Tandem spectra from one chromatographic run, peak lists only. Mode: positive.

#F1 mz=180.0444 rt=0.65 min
>25%	105.0335
5-25%	97.9912 98.9840 99.0553 111.9684 113.9637 116.0018 137.0818 139.9813 140.0681

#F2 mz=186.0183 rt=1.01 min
>25%	84.9598 104.0454
5-25%	102.9702 103.0501 125.9861 143.9968 146.0593 146.0803
<5%	109.9286 127.0389

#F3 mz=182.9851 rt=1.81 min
>25%	118.9675 121.0150 141.9834
5-25%	100.0755 120.0150 122.0128 130.0203 132.9905 139.9880 142.0271

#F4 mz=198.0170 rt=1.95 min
>25%	115.9641 156.9907 158.1540
5-25%	102.0913 133.9747

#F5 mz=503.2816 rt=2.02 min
>25%	503.2823
5-25%	457.2763
<5%	91.9268 97.8900 103.0324 104.8997 184.0727 346.3083 361.2697 473.8615

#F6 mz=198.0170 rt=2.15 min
>25%	115.9640 156.9907 158.1540
5-25%	133.9747
<5%	102.0913 154.9900 198.0163

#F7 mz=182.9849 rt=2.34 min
>25%	118.9674 121.0151 139.9878 141.9834
5-25%	101.0710 120.0148 122.0126 130.0204 142.0263 162.0417

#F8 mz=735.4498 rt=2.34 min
>25%	184.0732 735.4501
5-25%	86.0967 124.9993 185.0769 186.0776 284.9516 467.6789 654.8286 689.4506

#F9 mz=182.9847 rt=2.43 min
>25%	139.9881 141.9834
5-25%	101.0711 118.9675 120.0147 121.0149 132.9915 141.0260 142.0260 143.0340

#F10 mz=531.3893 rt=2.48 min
>25%	531.3863
5-25%	91.9247
<5%	91.9296 116.1044 138.9108 192.9986 215.1985 283.2889

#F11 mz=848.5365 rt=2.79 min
>25%	86.0965 146.9818 597.4860 721.4763 780.5515 781.5552
5-25%	184.0736 188.0084 598.4882 722.4831

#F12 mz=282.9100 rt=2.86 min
>25%	242.2843
5-25%	85.1014 243.2875
<5%	90.9765 201.9753

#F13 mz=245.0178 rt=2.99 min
>25%	136.9856 160.0016 162.9071 203.9910 245.0179
5-25%	163.9074 180.9749 199.0121 203.9718 204.9919

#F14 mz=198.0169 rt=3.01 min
>25%	115.9641 156.9907
5-25%	133.9745 158.1540
<5%	157.9953 198.0172

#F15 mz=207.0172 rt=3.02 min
>25%	84.9598 115.9640 156.9908 167.0130 207.0176
5-25%	124.0869 125.9863 133.9748 165.1138 166.0977

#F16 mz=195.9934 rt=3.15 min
>25%	113.9636 154.9901
5-25%	112.9668 131.9740 153.9933 155.9925

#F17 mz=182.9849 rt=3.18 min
>25%	118.9674 141.9834
5-25%	120.0149 121.0152 122.0128 130.0203 132.9906 139.9880 142.0265 142.0450

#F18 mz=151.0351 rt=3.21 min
>25%	110.0200 111.0201
5-25%	87.0041 88.0042 113.9635
<5%	77.9989 98.0135 109.0224 115.9640 131.9741

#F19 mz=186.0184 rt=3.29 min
>25%	104.0454 121.9661 144.9821
5-25%	84.9598 103.9554 143.9808
<5%	103.0499 119.0131 146.0577 167.0126

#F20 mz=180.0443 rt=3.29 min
>25%	97.9913 98.9841 105.0335 113.9637 116.9719 120.0150 139.0179 139.9879
5-25%	116.0021 154.9902

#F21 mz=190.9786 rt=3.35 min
>25%	121.9660 128.0193 144.9822 146.9803 151.0352 173.0302
5-25%	105.9629 110.0086 123.9642 150.0140

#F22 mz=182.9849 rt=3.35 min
>25%	113.9637 120.0150 141.9833 154.9902
5-25%	118.9673 121.0146 131.9742 173.9960 179.9852 182.9850

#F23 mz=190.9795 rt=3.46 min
>25%	113.9637 121.9663 128.0193 144.9821 146.9802 150.0145 151.0352 173.0299
5-25%	110.0199 123.9643

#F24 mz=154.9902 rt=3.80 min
>25%	113.9637 114.0914
5-25%	90.0008 90.9477 113.0166 114.0663 115.0948 131.9744 154.9904
<5%	114.0166

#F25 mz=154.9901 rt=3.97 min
>25%	114.0913
5-25%	113.0165 113.9636 114.0664 115.0946 131.9742 154.9901
<5%	90.9477 112.0179 114.0165

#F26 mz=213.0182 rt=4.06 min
>25%	84.9598 131.9298 149.9405 150.0144 172.9564 172.9774
5-25%	125.9639 125.9861 143.9967 173.0302

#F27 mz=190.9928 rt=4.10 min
>25%	116.9661 128.0190 139.9821 150.0146 151.0354 167.9769 190.9935
5-25%	122.0194 144.9826 173.0299

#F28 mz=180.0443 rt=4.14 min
>25%	97.9913 98.9841 105.0335 113.9639 116.0017 128.9506 139.9889 140.0682
5-25%	116.9721 139.0179

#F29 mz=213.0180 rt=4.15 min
>25%	84.9599 131.9297 149.9404 150.0139 172.9564
5-25%	125.9642 132.0037 143.9968 172.9767 173.0300

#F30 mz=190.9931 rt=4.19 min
>25%	116.9660 128.0190 139.9820 150.0145 151.0352 167.9769 173.0301 190.9933
5-25%	122.0190 123.9640

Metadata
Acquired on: Q Exactive
Study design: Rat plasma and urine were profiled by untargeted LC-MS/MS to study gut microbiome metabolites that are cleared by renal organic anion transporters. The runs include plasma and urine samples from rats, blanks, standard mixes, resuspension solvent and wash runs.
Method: C18 RP-UHPLC, Q Exactive, positive mode
Run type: blank
